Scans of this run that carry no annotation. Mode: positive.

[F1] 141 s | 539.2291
539.2313 100
337.1059 16
143.0700 9
195.0863 8
479.2005 7
479.2333 6
338.1053 6
251.1262 6
311.1478 5
521.2238 5

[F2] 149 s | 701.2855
701.2861 100
683.2764 6
143.0692 4
185.0872 3

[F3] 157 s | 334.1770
149.0597 100
105.0347 35
150.0627 11
120.0823 6
110.0722 5
157.1336 5
136.0700 4
84.0843 4
274.1399 3

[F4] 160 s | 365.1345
363.2242 100
195.0875 13
110.0724 8
347.1636 7
129.1039 5
187.1103 5
120.0834 5
84.0817 5
208.0955 4

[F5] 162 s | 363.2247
363.2248 100
195.0860 10
120.0788 8
110.0724 6
86.0986 5
189.0677 5
134.0561 5
129.1016 4
145.0030 4
150.0717 3

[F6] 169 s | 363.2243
160.0424 100
114.0377 37
363.2235 33
161.0449 4
195.0846 4
136.0761 3
142.0331 3
113.0342 3

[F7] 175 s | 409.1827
409.1829 100
407.1870 10
349.1817 3
195.0872 2
213.0766 2
129.1046 1
193.0631 1
86.0995 1
233.0679 1
207.0530 1

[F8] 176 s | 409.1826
407.1884 100
349.1822 31
409.1843 25
350.1845 5

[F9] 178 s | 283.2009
98.0611 100
124.0755 72
180.1370 24
95.0865 23
86.0612 8
99.0647 7
125.0798 4
96.0822 3

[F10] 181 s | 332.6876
149.0595 100
129.1019 20
86.0984 20
173.1275 18
105.0343 16
84.0828 10
150.0632 9
120.0799 8
201.1228 7
123.0431 5

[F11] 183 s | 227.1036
163.0269 100
207.0529 93
145.0165 62
161.0648 61
100.9914 58
189.0433 52
181.0385 44
119.0006 41
139.0526 40
205.0897 31

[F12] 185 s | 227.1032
207.0528 100
163.0275 79
145.0173 62
100.9913 56
181.0375 43
161.0634 39
189.0427 39
139.0516 35
205.0908 34
119.0017 33

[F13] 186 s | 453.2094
451.2141 100
453.2100 32
393.2089 23
394.2128 4

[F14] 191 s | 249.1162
207.0528 100
163.0273 92
233.0683 49
227.1035 42
249.1160 40
145.0173 39
161.0665 38
100.9915 38
189.0434 38
181.0387 35

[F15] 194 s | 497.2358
495.2402 100
497.2358 82
437.2335 17
136.0758 4

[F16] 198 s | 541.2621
539.2673 100
541.2630 67
481.2609 13
482.2654 4

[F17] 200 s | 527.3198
527.3199 100
525.2879 87

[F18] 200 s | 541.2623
541.2623 100
539.2671 73
174.0580 26
332.1093 21
159.0583 10
128.0525 9
481.2618 8
183.0587 8
333.1120 7
160.0430 7

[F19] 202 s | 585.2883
585.2883 100
583.2961 1

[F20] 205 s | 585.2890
585.2892 100
583.2943 51
174.0568 5
527.3204 5
525.2881 4
128.0527 3
86.0967 2
337.1035 2
337.1692 2

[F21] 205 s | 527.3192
527.3201 100
525.2875 59

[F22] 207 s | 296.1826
89.0614 100
73.0313 39
133.0862 33
80.0558 18
102.0689 14
177.1114 11
58.0470 9
124.0800 6
74.0341 4
87.0476 4

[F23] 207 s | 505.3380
147.1163 100
232.1689 73
150.0909 68
176.1059 43
235.1434 36
124.0753 35
261.1585 30
487.3264 24
209.1278 23
317.2194 16

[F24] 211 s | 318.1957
89.0614 100
73.0309 45
133.0858 42
102.0688 14
80.0564 13
177.1107 11
124.0808 10
87.0457 8
58.0460 7
196.0954 5

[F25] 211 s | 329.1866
89.0611 100
133.0859 54
149.0587 30
177.1115 26
73.0310 16
144.0732 14
263.0669 13
237.0889 12
219.0780 11
327.6782 8

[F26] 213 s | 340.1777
340.1759 100
105.0354 97
89.0597 90
164.0690 88
133.0872 81
209.0742 51
110.0688 42
189.0670 39
121.0895 37
123.0754 34

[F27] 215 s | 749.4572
749.4564 100
747.4415 1
711.4716 1

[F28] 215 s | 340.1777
89.0614 100
133.0858 57
73.0309 44
102.0685 20
177.1109 17
80.0575 15
124.0804 12
87.0455 11
58.0473 5
134.0882 3

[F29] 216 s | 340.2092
89.0616 100
133.0862 45
73.0317 38
80.0575 15
177.1116 14
124.0811 13
102.0690 13
87.0458 10
58.0457 9
111.0738 4

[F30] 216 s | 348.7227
89.0616 100
133.0856 76
177.1112 31
73.0314 19
124.0805 16
102.0686 15
80.0555 9
87.0462 8
221.1365 6
134.0889 5

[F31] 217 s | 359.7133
89.0610 100
133.0866 94
177.1117 56
251.0779 48
207.0538 44
86.0987 30
233.0655 30
277.0946 26
337.1662 21
144.0750 20

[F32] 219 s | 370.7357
89.0614 100
133.0858 79
177.1115 26
73.0315 18
124.0816 14
102.0690 13
80.0556 10
87.0451 8
217.0903 5
111.0732 5

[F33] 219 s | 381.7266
133.0858 100
89.0610 99
177.1113 49
251.0789 23
359.1807 18
277.0959 18
144.0783 18
195.0858 13
221.1368 12
163.0340 11

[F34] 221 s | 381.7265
89.0616 100
133.0858 81
195.0854 52
177.1139 33
102.0679 22
233.0679 17
240.1135 15
134.0880 14
161.0644 14
251.0773 14

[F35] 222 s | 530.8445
309.2055 100
255.1591 90
323.7016 72
268.1672 69
309.7079 48
310.6933 39
242.1520 38
267.1814 33
287.1746 30
235.1429 27

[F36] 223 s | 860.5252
860.5276 100
858.5123 4
293.1837 1
305.1851 1
821.5382 1
822.5236 1

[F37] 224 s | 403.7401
89.0617 100
133.0867 66
177.1111 41
144.0768 29
180.1019 20
321.1200 17
195.0856 13
161.0637 13
181.0815 13
196.0866 12

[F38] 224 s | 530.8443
309.2063 100
255.1592 87
268.1678 70
310.6931 59
323.7002 57
309.7077 50
242.1507 36
267.1809 31
261.1582 28
311.1951 28

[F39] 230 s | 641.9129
377.7493 100
310.6938 90
323.7021 70
255.1589 66
242.1518 59
378.2500 56
366.2288 51
379.2383 51
297.6848 47
420.2752 47

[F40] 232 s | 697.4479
433.2827 100
310.6933 89
379.2365 81
255.1585 78
366.2262 72
433.7849 68
297.6862 65
323.7024 61
390.7545 55
242.1513 52

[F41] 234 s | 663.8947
663.8965 100
661.3854 70
660.8879 66
661.8916 38
662.3889 12
321.6855 12
388.7384 11
266.1507 8
253.1445 8
644.3972 7

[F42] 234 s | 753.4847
310.6939 100
446.2917 92
366.2292 90
744.4787 88
379.2365 76
434.7694 76
488.8178 69
743.9789 65
353.2200 62
447.7773 58

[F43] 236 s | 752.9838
310.6934 100
446.2907 89
366.2263 83
488.8155 77
744.4789 75
743.9758 74
434.7697 73
297.6846 65
446.7930 62
379.2355 59

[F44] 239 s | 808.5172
799.5099 100
501.8245 85
421.7615 85
800.0131 83
502.3266 82
434.7714 79
366.2286 76
379.2354 75
297.6862 64
800.5146 61

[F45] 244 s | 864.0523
855.5489 100
855.0459 88
856.0497 86
434.7690 77
366.2270 71
421.7635 67
557.3632 63
297.6864 53
557.8594 48
503.3116 47

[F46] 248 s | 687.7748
438.2734 100
511.3286 84
392.9111 78
511.6641 77
512.3234 73
401.2513 72
429.9368 67
482.9762 59
475.2965 55
355.8918 54

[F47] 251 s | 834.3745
180.1017 100
181.1049 15
305.1850 15
303.1711 12
831.5102 10
830.5145 8
530.1993 7
531.1951 4
528.1837 3
830.9890 3

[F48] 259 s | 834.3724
180.1011 100
530.1951 18
305.1852 13
181.1043 13
531.1973 5
306.1888 3

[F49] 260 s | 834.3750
180.1013 100
530.1954 18
305.1854 14
181.1045 11
531.1979 6

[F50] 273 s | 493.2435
201.0647 100
308.1389 28
368.1628 26
493.2439 21
173.0715 15
168.1006 12
433.2252 11
202.0685 11
195.0867 8
369.1689 6

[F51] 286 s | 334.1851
149.0600 100
105.0333 21
123.0796 13
150.0619 7
180.1003 6
175.0306 5
213.0999 4

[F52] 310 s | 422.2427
130.0645 100
180.1024 34
168.1017 28
385.3095 15
237.1101 11
131.0667 10
295.1464 9
195.0859 8
161.1336 6
213.1621 6

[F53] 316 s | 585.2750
585.2709 100
343.1269 35
253.1328 34
195.0921 24
297.1213 20
567.2536 16
209.0776 15
583.2495 15
181.0826 14
269.1316 14

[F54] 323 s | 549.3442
180.1013 100
257.1635 42
134.0960 13
181.1067 8
195.0886 5
258.1690 5
123.0464 5
97.0633 5
210.1859 4
123.0804 4

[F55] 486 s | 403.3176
403.3162 100
123.0417 14
197.0795 13
137.0971 10
123.0796 9
181.0845 9
179.0671 8
133.1014 7
179.1032 7
135.1158 7

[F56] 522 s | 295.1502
293.1343 100
123.0804 86
237.1099 66
179.0667 61
109.1034 58
123.1180 57
60.0480 56
95.0884 53
123.0450 52
102.0929 45

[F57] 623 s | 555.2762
195.0878 100
123.0423 52
181.0831 33
137.0581 30
237.1089 29
179.1046 21
193.0837 20
209.0786 20
313.1599 18
255.1183 18

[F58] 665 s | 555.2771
123.0421 100
181.0842 71
237.1072 50
195.0915 50
295.1508 41
197.0768 37
253.1055 34
295.1170 33
223.0925 32
251.1246 30

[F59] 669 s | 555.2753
123.0415 100
195.0941 71
181.0822 64
237.1082 47
253.1049 41
209.0771 34
197.0774 34
555.2731 34
137.0564 33
235.1280 32

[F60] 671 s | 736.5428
74.0989 100
197.0778 11
123.0417 11
137.0556 9
211.0942 6
75.1017 6
209.0755 6
181.0838 6
237.1077 5
271.1138 5

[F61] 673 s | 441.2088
123.0414 100
181.0839 55
137.0585 41
255.1191 40
209.0785 39
251.1246 39
195.0980 38
197.0781 34
237.1102 33
439.2269 27

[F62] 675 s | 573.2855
123.0421 100
255.1184 74
197.0772 70
137.0570 69
237.1082 62
181.0829 57
195.0963 49
295.1511 49
329.1573 47
209.0774 45

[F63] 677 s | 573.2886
123.0416 100
181.0817 69
237.1074 37
197.0787 36
195.0986 34
329.1554 33
183.0622 32
137.0576 30
267.1186 27
573.2950 27

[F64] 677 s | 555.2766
123.0413 100
181.0829 83
237.1093 53
137.0571 44
195.0955 41
197.0766 39
311.1427 36
255.1192 35
223.0946 35
193.0825 34

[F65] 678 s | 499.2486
123.0412 100
181.0817 83
237.1081 75
195.0977 48
137.0568 48
255.1199 48
223.0920 40
179.0680 38
209.0783 38
295.1522 37

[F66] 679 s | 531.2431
123.0415 100
255.1190 63
197.0775 42
211.0931 41
137.0572 38
181.0816 31
237.1084 29
209.0769 28
195.0968 27
183.0622 24

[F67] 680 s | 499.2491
123.0423 100
195.0955 61
181.0821 53
237.1083 49
255.1194 43
183.0606 36
179.0680 33
137.0567 31
193.0829 31
223.0932 30

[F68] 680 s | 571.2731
123.0416 100
137.0573 64
195.0965 57
181.0822 50
209.0773 48
329.1560 47
237.1082 45
295.1517 38
223.0930 36
193.0829 36

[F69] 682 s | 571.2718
123.0411 100
137.0570 74
181.0845 68
329.1570 44
197.0776 43
195.0938 36
237.1109 35
251.1236 35
209.0782 34
267.1184 32

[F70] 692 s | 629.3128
123.0415 100
329.1572 70
181.0830 64
195.0975 63
137.0561 49
255.1182 49
237.1082 46
197.0789 38
325.1633 33
295.1489 30

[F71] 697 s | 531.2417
123.0418 100
255.1176 68
197.0767 47
209.0774 42
211.0924 42
137.0569 35
195.0982 34
325.1607 29
529.2603 26
181.0812 25

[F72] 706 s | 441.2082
123.0417 100
237.1077 61
181.0833 52
255.1197 34
137.0575 34
195.0963 32
121.0632 30
193.0816 29
223.0931 29
209.0766 29

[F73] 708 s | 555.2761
123.0415 100
181.0832 77
137.0568 54
197.0778 52
237.1080 48
195.0976 43
223.0934 36
193.0816 32
267.1199 26
251.1255 26

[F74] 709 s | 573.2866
123.0416 100
137.0574 57
181.0822 48
197.0775 47
329.1543 46
237.1090 39
195.0978 36
295.1518 29
209.0750 28
255.1167 28

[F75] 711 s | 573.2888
123.0421 100
181.0823 90
195.0978 75
197.0779 57
137.0573 56
237.1084 50
255.1181 47
329.1557 43
183.0618 36
211.0925 28

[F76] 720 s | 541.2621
123.0409 100
181.0815 73
237.1105 49
195.0979 45
209.0782 42
193.0834 37
223.0917 35
235.1311 34
197.0764 33
267.1196 32

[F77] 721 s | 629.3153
123.0426 100
181.0836 81
137.0571 70
255.1204 55
295.1517 49
209.0763 47
329.1562 47
197.0768 46
195.0971 41
237.1075 39

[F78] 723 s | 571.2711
123.0423 100
181.0824 53
197.0775 47
137.0575 42
237.1088 41
209.0759 37
569.2949 35
295.1501 33
267.1176 29
193.0823 28

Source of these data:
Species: Homo sapiens
Acquired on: maXis
Preparation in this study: Fecal extracts analysed by C18 reversed-phase UHPLC with positive-mode LC-MS/MS on a Bruker maXis Impact.
This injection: treatment: ketone supplementation with ketogenic diet; time: post supplementation; method: C18 RP-UHPLC, positive mode, Bruker maXis Impact; material: feces
Data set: OSU - STAK - Human Fecal Samples - Ketone Supplementation
Tags: fecal, ketone, human
